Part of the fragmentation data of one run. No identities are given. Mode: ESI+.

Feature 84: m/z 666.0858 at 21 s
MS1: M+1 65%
46.0651/0.50
136.0510/1.00
160.0042/0.32
161.1885/0.32
165.8897/0.32
169.8443/0.32
283.0498/0.50
310.0255/0.32
313.8801/0.32
314.2910/0.32
317.0926/0.32
319.8185/0.32
321.8474/0.32
324.8874/0.32
325.0648/0.32
327.9469/0.32
328.7057/0.32
330.7114/0.32
332.3976/0.32
344.0819/0.32
352.2129/0.32
357.1833/0.32
361.3573/0.32
361.9666/0.32
374.9710/0.50
380.4141/0.32
383.4214/0.32
383.9747/0.32
386.6781/0.32
388.9695/0.50
390.3205/0.32
390.8565/0.32
392.9541/0.32
501.0258/0.50
514.0438/0.82
610.3695/0.82

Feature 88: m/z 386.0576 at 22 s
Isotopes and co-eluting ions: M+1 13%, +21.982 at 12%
136.0653/1.00

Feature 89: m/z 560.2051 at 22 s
62.9573/0.07
133.0219/0.07
136.0636/0.15
157.0147/0.07
244.7747/0.07
246.2788/0.04
246.9806/0.04
247.3032/0.04
248.9879/0.04
305.8597/0.07
307.9796/0.07
310.2132/1.00
328.1790/0.04
329.0070/0.04
330.9983/0.04
331.1850/0.04
331.3820/0.04
331.7146/0.04
332.7444/0.04
333.8477/0.04
335.6707/0.04
335.7789/0.04
343.0204/0.04
345.7328/0.07
358.1049/0.07
365.6762/0.07
371.8428/0.07
375.3170/0.07
386.0877/0.07
395.8971/0.07
415.8076/0.07
416.8916/0.07
486.9767/0.07
513.1979/0.07
533.2014/0.07
547.0529/0.07

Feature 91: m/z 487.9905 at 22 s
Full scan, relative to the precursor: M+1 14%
73.0221/0.50
126.1506/0.25
133.0808/0.25
136.8767/0.25
137.8386/0.25
149.8602/0.25
151.0513/0.25
153.9128/0.25
161.9656/0.25
169.7949/0.25
178.0883/0.25
218.9326/0.25
222.1507/0.25
223.9599/0.50
224.2691/0.25
227.7593/0.25
230.9346/0.25
232.8777/0.25
237.2060/0.25
240.2654/0.25
242.9172/0.50
244.2639/0.25
247.2313/0.25
251.9803/0.25
252.2012/0.25
253.0298/0.50
273.0419/0.25
286.3576/0.25
288.0103/0.25
291.9637/0.25
295.2699/0.25
419.9075/1.00
446.9285/0.50
447.9035/0.50
474.9145/1.00
475.9226/0.50

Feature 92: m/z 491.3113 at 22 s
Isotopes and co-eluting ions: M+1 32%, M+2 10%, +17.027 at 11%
68.9477/0.34
120.9991/0.17
126.1402/0.17
127.0478/0.17
136.1194/0.17
137.1296/0.17
142.0091/0.17
146.1282/0.17
149.1026/0.34
152.8341/0.17
175.0182/0.17
186.9811/0.17
193.2085/0.17
200.0187/0.34
202.1290/0.17
244.7440/0.34
262.1935/0.17
266.0924/0.17
267.0538/0.17
267.9042/0.17
270.0432/0.17
281.8200/0.17
286.9890/0.17
323.1221/0.67
343.1402/0.17
343.9216/0.17
345.7302/0.17
352.7503/0.34
353.2652/0.17
354.2326/0.17
355.8427/0.17
366.7735/0.17
379.1931/0.98
435.2474/1.00
446.9711/0.34
491.3096/0.34

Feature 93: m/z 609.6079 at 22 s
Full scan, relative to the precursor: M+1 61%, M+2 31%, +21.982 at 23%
136.0653/0.08
147.0675/0.08
173.0918/0.04
199.1451/0.08
211.0916/0.04
213.1302/0.04
213.9804/0.04
221.0920/0.21
264.0902/0.04
266.0099/0.04
267.0056/0.12
272.9609/0.04
281.0608/0.23
282.9583/0.04
284.2411/0.04
285.0899/0.04
285.7286/0.08
299.0651/0.08
313.2926/0.08
325.8765/0.08
355.0849/1.00
358.9059/0.12
371.1033/0.08
379.1794/0.08
386.3805/0.04
415.0428/0.12
435.2474/0.08
472.1553/0.04
473.9771/0.04
474.2862/0.04
474.9690/0.08
476.4403/0.04
479.3036/0.04
489.0786/0.08
577.1376/0.08
591.5928/0.16

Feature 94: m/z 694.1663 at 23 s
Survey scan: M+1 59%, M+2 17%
221.0962/0.02
232.9511/0.02
267.1250/0.02
313.2901/0.04
339.7642/0.02
355.0901/0.02
369.1107/0.01
369.3322/0.01
370.9003/0.01
371.1764/0.01
371.4256/0.01
372.2277/0.01
373.0633/0.02
373.2642/0.01
373.3782/0.01
377.0779/0.02
384.2838/0.02
385.3039/0.01
386.3114/0.01
389.0980/0.01
390.0855/0.02
392.1116/0.01
393.4597/0.01
393.8891/0.01
449.5359/0.02
451.5345/0.02
478.2211/0.02
517.7831/0.02
521.7015/0.02
610.2161/0.02
634.4266/0.02
635.2659/0.02
669.4603/0.02
676.1860/0.02
684.7056/0.02
694.1707/1.00

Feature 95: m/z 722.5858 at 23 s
155.0766/0.31
242.8787/0.21
301.3467/0.21
313.2876/1.00
353.9444/0.31
371.1033/0.10
372.3850/0.10
372.7973/0.10
373.2615/0.10
373.8237/0.10
374.9985/0.10
377.0069/0.10
377.1133/0.10
377.7413/0.10
381.8276/0.10
383.7358/0.10
389.2865/0.10
389.6887/0.10
390.8325/0.10
392.0921/0.10
395.6818/0.10
396.1964/0.10
397.0052/0.10
397.1928/0.10
397.3861/0.10
398.8190/0.10
399.9115/0.10
431.9581/0.21
612.6522/0.21
623.4901/0.21
644.1736/0.21
661.1266/0.21
694.1707/0.31
704.7338/0.31
705.5287/0.21
720.7469/0.21

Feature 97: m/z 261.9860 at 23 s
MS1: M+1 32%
73.0053/1.00
83.0565/1.00
87.0414/1.00
97.0028/1.00
134.0862/1.00
140.8277/1.00
150.0426/1.00
152.9971/1.00
154.0820/1.00
181.8190/0.86
182.0010/1.00
183.0509/0.86
183.8656/0.86
192.0514/0.86
193.8707/0.86
195.2370/0.86
199.0808/0.86
200.1828/0.86
201.1184/0.86
202.0222/0.86
203.0141/0.86
204.1771/0.86
204.8122/0.86
205.9440/0.86
206.1255/0.86
207.0041/0.86
207.1356/0.86
207.9636/0.86
208.1461/0.86
210.8125/1.00
216.7671/0.86
220.0277/0.86
233.0558/1.00
234.0157/1.00
234.9798/1.00
255.2971/1.00

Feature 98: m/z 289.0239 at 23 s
40.0357/0.50
42.9981/0.43
47.0116/0.43
69.0679/0.50
87.0914/0.50
106.0802/0.50
109.0668/0.50
116.0120/0.50
120.9682/0.50
134.0661/0.50
134.8696/0.50
141.0661/0.50
162.0791/0.50
170.0654/0.50
182.0939/0.50
193.9750/0.50
199.9610/0.50
201.0735/0.50
204.9320/1.00
212.2263/0.50
215.8677/0.50
218.1429/0.50
218.2695/0.43
220.2360/0.43
220.7953/0.43
222.2239/0.43
223.9389/0.43
226.0722/0.43
227.2359/0.43
228.0247/0.43
228.2646/0.50
230.2243/0.43
231.1400/0.43
251.0167/0.50
260.8140/0.50
285.8284/0.50

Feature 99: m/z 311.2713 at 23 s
42.0023/0.19
52.0432/0.19
56.9184/0.19
57.0702/0.38
60.0337/0.19
70.9884/0.19
73.0528/0.19
87.0428/0.19
95.0931/0.19
100.1090/0.38
101.0689/0.19
102.0376/0.19
103.0823/0.19
119.0898/0.19
128.8808/0.19
136.0653/0.19
137.1033/0.19
149.0975/0.19
153.0618/0.19
156.1723/0.19
164.9887/0.19
165.9686/0.19
186.0042/0.19
192.1006/0.19
201.0874/0.19
209.1217/0.19
223.9809/1.00
231.1058/0.38
232.0982/0.19
233.2837/0.19
237.1526/0.19
238.0560/0.19
246.2722/0.19
248.1083/0.38
250.9878/0.38
294.0578/0.38

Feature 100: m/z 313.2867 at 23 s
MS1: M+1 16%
43.0535/0.33
43.9451/0.33
50.0780/0.33
85.1015/0.33
89.0645/0.33
91.0543/1.00
97.1031/0.33
98.0318/0.33
119.0315/0.33
121.1043/0.33
129.8319/0.33
136.0718/0.33
147.0863/0.33
149.0237/1.00
153.1592/0.33
157.0077/0.33
161.1376/0.33
168.0572/0.33
187.1599/0.33
207.1186/0.33
209.2071/0.29
214.1552/0.29
215.0343/0.29
217.0897/0.33
218.0620/0.29
219.1425/0.33
228.1987/0.33
232.1025/0.33
233.0949/0.33
249.8224/0.33
251.0857/0.33
267.2238/0.33
268.7330/0.33
296.3493/0.33
305.7320/0.33
310.0919/0.33

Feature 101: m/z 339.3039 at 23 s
71.0760/0.50
81.0704/0.50
83.0859/0.50
89.0340/0.50
95.0876/0.50
97.0491/0.50
101.0548/0.50
102.9967/0.50
110.9180/0.50
125.0912/0.50
135.0573/0.50
137.9257/0.50
138.0957/0.50
165.1657/0.50
176.0143/0.50
217.0628/0.50
218.7806/0.43
221.2425/0.43
222.9809/0.43
225.1118/0.43
225.2151/0.43
226.2519/0.43
227.0389/0.43
254.2176/0.43
257.0961/1.00
258.7120/0.43
260.0928/0.43
261.1478/0.43
261.3068/0.43
262.8539/0.43
263.1182/0.50
265.3318/0.43
278.2148/0.50
279.8370/0.50
305.1155/0.50
335.6682/0.50

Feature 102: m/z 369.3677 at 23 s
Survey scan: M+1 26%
57.0702/0.13
67.0552/0.14
69.0702/0.17
71.0879/0.11
81.0717/0.49
83.0859/0.24
91.0570/0.09
93.0729/0.18
95.0876/0.68
97.1031/0.19
105.0737/0.21
107.0886/0.19
109.1049/0.61
111.1179/0.13
119.0898/0.18
121.1043/0.24
123.1216/0.21
133.1062/0.24
135.1210/0.50
147.1221/1.00
149.1387/0.30
161.1376/0.84
163.1508/0.10
175.1539/0.30
189.1705/0.15
201.1691/0.12
203.1874/0.11
215.1889/0.18
217.2036/0.10
229.2019/0.09
243.2183/0.14
257.2313/0.08
259.2480/0.11
273.2628/0.09
287.2796/0.10
369.3673/0.82

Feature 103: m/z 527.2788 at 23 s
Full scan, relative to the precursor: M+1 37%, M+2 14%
67.0552/0.11
69.0726/0.12
81.0717/0.20
83.0884/0.13
91.0557/0.08
95.0890/0.24
97.1031/0.08
107.0856/0.08
109.1005/0.24
111.1209/0.08
119.0883/0.13
121.1089/0.10
123.1247/0.08
133.1094/0.10
135.1178/0.30
147.1204/0.71
149.1370/0.10
158.9153/0.18
161.1376/0.31
163.1526/0.10
175.1539/0.15
189.1686/0.10
201.1731/0.10
203.1874/0.08
215.1868/0.12
217.1995/0.08
219.2173/0.08
229.2040/0.10
231.2148/0.08
233.2322/0.10
243.2161/0.23
245.2345/0.08
247.2524/0.10
259.2526/0.18
287.2891/0.10
369.3700/1.00

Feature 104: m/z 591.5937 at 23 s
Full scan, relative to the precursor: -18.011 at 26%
83.0897/1.00
99.1201/1.00
133.0672/1.00
136.9585/1.00
154.0161/1.00
158.1597/1.00
158.9118/1.00
168.0080/1.00
179.1662/1.00
208.0075/1.00
210.9773/1.00
219.7858/1.00
235.8861/1.00
254.8454/1.00
260.1857/1.00
323.2257/1.00
324.2397/1.00
325.2121/1.00
328.1969/1.00
342.0763/1.00
343.0204/1.00
350.2709/1.00
357.9029/1.00
359.1429/1.00
367.3497/1.00
385.3618/1.00
411.3434/1.00
424.3654/1.00
433.1302/1.00
434.7051/1.00
437.2405/1.00
463.2382/1.00
465.9099/1.00
484.1741/1.00
507.4705/1.00
537.0896/1.00

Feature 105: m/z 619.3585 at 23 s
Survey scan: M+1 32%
57.0744/0.04
81.0742/0.07
83.0872/0.04
95.0945/0.04
97.1031/0.04
105.0708/0.04
107.0856/0.06
109.1049/0.07
111.1238/0.04
119.0898/0.04
121.1074/0.09
123.1216/0.06
125.1383/0.04
135.1194/0.14
137.1379/0.04
147.1204/0.09
149.1353/0.07
151.1587/0.04
161.1393/0.18
163.1615/0.04
165.1657/0.04
175.1558/0.07
177.1703/0.04
189.1705/0.07
193.2085/0.04
203.1854/0.06
215.1848/0.06
217.1995/0.06
229.1998/0.07
243.2205/0.09
250.9922/0.68
257.2313/0.09
259.2503/0.06
287.2867/0.07
369.3646/1.00
592.3382/0.06

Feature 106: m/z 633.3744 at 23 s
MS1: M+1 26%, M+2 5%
83.0872/0.03
95.0903/0.03
109.1049/0.06
121.1058/0.03
135.1210/0.03
147.1289/0.06
149.1387/0.03
161.1393/0.03
201.1751/0.03
215.1868/0.03
243.2227/0.03
244.7528/0.03
250.9922/0.03
257.2381/0.03
259.2503/0.04
264.2113/0.03
265.0092/1.00
266.0122/0.04
317.7160/0.03
367.3470/0.03
369.3700/0.22
588.3090/0.04
592.3382/0.18
606.3271/0.03
633.3723/0.06

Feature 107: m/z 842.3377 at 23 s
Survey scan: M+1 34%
41.0460/0.05
60.9332/0.05
61.0935/0.05
62.0861/0.05
93.0553/0.05
109.0770/0.05
116.9356/0.05
135.1178/0.10
145.0887/0.05
147.1152/0.10
162.8260/0.05
181.8815/0.05
215.1786/0.10
238.8611/0.05
243.2183/0.05
265.0114/0.20
266.0718/0.05
312.1370/0.05
336.1962/0.05
367.3201/0.05
369.3700/0.15
397.4169/0.05
419.1098/0.05
473.9710/1.00
480.3194/0.05
485.2323/0.05
501.3724/0.05
509.5178/0.05
510.6795/0.05
527.7989/0.05
536.5817/0.05
554.1362/0.05
555.5663/0.05
580.5763/0.05
592.3450/0.20
606.3375/0.05

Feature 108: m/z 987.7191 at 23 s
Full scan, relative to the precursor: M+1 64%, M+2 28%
53.0057/0.10
55.9535/0.10
74.9302/0.10
148.1261/0.10
154.0423/0.10
230.1411/0.10
250.9989/0.10
275.1082/0.10
282.8519/0.10
326.9531/0.10
327.1564/0.10
354.2168/0.10
369.3646/0.20
375.7555/0.10
395.3688/0.10
414.3245/0.10
433.5280/0.10
461.9505/0.10
467.4430/0.10
473.9741/0.10
480.7600/0.10
500.9445/0.10
513.1660/0.10
524.6363/0.10
531.1232/0.10
540.2927/0.10
573.0898/0.10
579.6725/0.10
609.7302/0.10
617.1198/0.10
619.3561/0.40
669.3621/0.10
714.8994/0.10
747.1076/0.10
842.3275/0.20
987.7168/1.00

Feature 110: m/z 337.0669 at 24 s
57.0151/0.50
78.9763/0.50
87.0100/0.50
95.0843/0.50
126.0764/0.50
129.1178/0.50
154.0767/0.50
159.9225/0.50
171.9607/0.50
182.0730/1.00
208.0042/0.50
210.1357/0.50
221.9057/0.43
222.0962/0.43
222.9431/0.43
226.0383/0.43
226.8779/0.43
227.1383/0.43
227.8314/0.43
227.9735/0.43
230.9879/0.43
232.8348/0.43
233.8395/0.50
240.0956/1.00
245.7530/0.43
249.8033/0.43
250.7237/0.43
251.7216/0.43
255.0614/1.00
263.8872/0.50
280.8647/0.50
290.1991/0.50
298.6943/0.50
305.8357/0.50
315.3183/0.50
330.4022/0.50

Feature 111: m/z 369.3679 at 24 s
57.0712/0.13
67.0552/0.14
69.0714/0.18
71.0879/0.15
79.0559/0.08
81.0717/0.39
83.0859/0.23
93.0716/0.17
95.0890/0.52
97.1031/0.15
105.0723/0.16
107.0871/0.27
109.1035/0.54
111.1209/0.14
119.0867/0.16
121.1043/0.22
123.1201/0.29
133.1045/0.22
135.1210/0.54
137.1362/0.09
147.1204/1.00
149.1353/0.22
161.1358/0.75
163.1508/0.12
175.1521/0.26
189.1705/0.15
201.1711/0.12
203.1854/0.12
215.1868/0.22
229.2040/0.09
233.2365/0.11
243.2205/0.12
247.2524/0.08
257.2358/0.09
259.2503/0.12
369.3673/0.74

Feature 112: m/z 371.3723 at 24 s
57.0723/0.12
71.0855/0.22
81.0717/0.32
83.0859/0.15
93.0716/0.15
95.0876/0.45
96.0906/0.24
97.1031/0.25
101.0604/0.15
107.0900/0.25
109.1049/0.62
111.0483/0.12
119.0898/0.12
121.1012/0.15
123.1201/0.12
129.0580/0.27
133.1078/0.15
135.1210/0.63
147.1187/0.40
148.1227/0.22
149.1335/0.16
151.1552/0.12
161.1340/0.60
162.1417/0.33
163.1544/0.12
175.1558/0.27
189.1705/0.18
203.1874/0.12
215.1951/0.12
217.2016/0.25
243.2249/0.20
257.2313/0.15
259.2435/0.23
261.2681/0.15
369.3646/1.00
371.3741/0.52

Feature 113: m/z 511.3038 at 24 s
47.0492/0.06
106.0049/0.06
111.0527/0.12
113.0685/0.06
120.0919/0.06
121.1012/0.06
122.0930/0.06
129.0692/0.06
130.9520/0.06
142.9401/1.00
147.1084/0.06
148.1192/0.06
149.1335/0.06
154.8562/0.06
157.0412/0.06
159.1262/0.06
162.1381/0.06
163.1400/0.06
184.8789/0.06
189.8128/0.06
190.1479/0.06
190.9783/0.06
199.2423/0.06
207.2117/0.06
217.1912/0.06
218.8908/0.06
222.0459/0.06
227.1300/0.06
230.9243/0.06
245.2301/0.06
255.1438/0.06
258.3166/0.06
260.1585/0.06
275.0616/0.06
275.3227/0.06
371.3687/0.18

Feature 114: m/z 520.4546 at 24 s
42.0269/0.50
43.0664/0.50
46.0682/1.00
49.9836/0.50
56.9078/0.50
70.9801/0.50
76.0817/0.50
83.8975/0.50
111.9416/0.50
133.0867/0.50
142.9417/1.00
150.1392/0.50
155.1379/0.50
168.9621/0.50
204.1842/0.50
219.1029/0.50
223.2349/0.50
232.9125/0.50
237.2067/0.50
248.0840/0.50
249.7869/0.50
253.0023/0.50
259.2865/0.50
267.2881/0.50
288.8515/0.50
320.9255/0.50
339.1842/0.50
351.3317/0.50
365.4236/0.50
369.1323/0.50
371.2766/0.50
377.2798/0.50
396.0677/0.50
404.8477/0.50
416.0169/0.50
486.4063/1.00

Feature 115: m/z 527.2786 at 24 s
72.8967/0.07
75.8845/0.07
122.9611/0.07
133.1208/0.07
136.0489/0.07
140.9276/0.07
142.9451/0.07
152.9558/0.07
158.9171/1.00
177.8556/0.07
214.2149/0.07
216.9593/0.07
230.0069/0.07
238.8937/0.07
239.8634/0.07
277.2756/0.07
282.8378/0.07
292.7915/0.07
302.7585/0.07
315.0538/0.07
319.6729/0.07
324.8194/0.07
325.6736/0.07
330.1475/0.07
348.3482/0.07
355.4398/0.07
357.2996/0.07
369.3268/0.07
375.9489/0.07
385.3563/0.14
391.2522/0.07
394.3495/0.07
396.9688/0.14
417.7672/0.07
429.2722/0.07
446.4572/0.07

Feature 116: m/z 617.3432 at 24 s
59.0501/0.25
77.9688/0.25
100.9361/0.25
103.9273/0.25
156.8563/0.25
158.9135/0.25
164.1216/0.25
172.8995/0.25
175.1465/0.25
193.1011/0.25
219.0530/0.25
234.0291/0.25
239.0631/0.25
240.7916/0.25
247.7941/0.25
250.9967/0.75
274.7424/0.50
278.2031/0.25
341.0529/0.25
367.3524/1.00
382.6711/0.25
390.9631/0.25
392.8076/0.25
400.3079/0.25
407.3740/0.25
419.2939/0.25
419.4234/0.25
423.5060/0.25
428.2973/0.25
432.8026/0.25
442.7767/0.25
449.4138/0.25
454.7775/0.25
477.2290/0.25
490.4222/0.25
493.3739/0.25

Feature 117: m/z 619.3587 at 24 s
81.0729/0.07
83.0884/0.05
95.0890/0.05
97.1031/0.05
107.0900/0.05
109.1079/0.05
111.1194/0.12
119.0883/0.05
121.1027/0.07
123.1201/0.05
127.1524/0.05
135.1210/0.05
137.1313/0.05
147.1204/0.16
149.1421/0.05
151.1587/0.05
159.1191/0.05
161.1358/0.16
165.1711/0.05
175.1577/0.07
177.1684/0.05
189.1744/0.07
191.1842/0.05
193.1929/0.05
203.1954/0.05
215.1951/0.07
217.1974/0.05
219.2132/0.07
228.1605/0.05
233.2322/0.07
243.2205/0.05
247.2524/0.05
250.9944/0.70
259.2526/0.07
369.3619/1.00
619.3632/0.10

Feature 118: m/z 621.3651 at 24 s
62.9696/0.18
74.9959/0.36
81.0122/0.36
118.9671/0.18
121.1043/0.36
140.8325/0.18
141.0461/0.18
141.8149/0.18
147.1169/0.18
161.1358/0.18
165.1675/0.18
218.1304/0.18
220.2277/0.18
231.1785/0.18
233.2258/0.18
235.2368/0.36
244.2188/0.18
250.9989/0.54
270.8405/0.18
274.8123/0.18
285.2537/0.18
286.2420/0.18
287.2581/0.18
302.0791/0.18
307.2032/0.18
307.7182/0.18
337.0393/0.18
357.1243/0.18
369.3673/1.00
370.3348/0.18
371.3795/0.54
406.2061/0.18
434.9660/0.18
437.5168/0.18
441.2580/0.18
448.2526/0.18

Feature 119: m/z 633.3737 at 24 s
57.0702/0.03
67.0552/0.05
81.0742/0.03
95.0890/0.03
109.1020/0.03
121.1027/0.03
125.1336/0.03
127.1159/0.03
135.1178/0.07
147.1169/0.08
151.1518/0.03
161.1340/0.05
175.1539/0.05
179.1851/0.05
219.2111/0.03
243.2205/0.03
250.9900/0.16
251.9907/0.03
265.0114/1.00
273.2721/0.03
297.2645/0.03
331.0750/0.03
365.3269/0.07
367.3416/0.05
368.3578/0.03
369.3592/0.18
371.3687/0.03
383.3477/0.08
561.3085/0.10
579.3038/0.07
588.3090/0.12
592.3348/0.14
606.3271/0.29
633.3758/0.13

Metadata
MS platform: ABI Sciex 6600 TripleTOF
Preparation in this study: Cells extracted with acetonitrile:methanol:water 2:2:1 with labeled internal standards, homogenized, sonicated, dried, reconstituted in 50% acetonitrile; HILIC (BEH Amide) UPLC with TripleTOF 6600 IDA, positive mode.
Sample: run type: pooled QC; chromatography: Reversed phase; ACQUITY UPLC BEH Amide (100 x 2.1mm,1.7um); treatment: quality control; sample source: MCF-7 cell; material: Breast cancer cells
Data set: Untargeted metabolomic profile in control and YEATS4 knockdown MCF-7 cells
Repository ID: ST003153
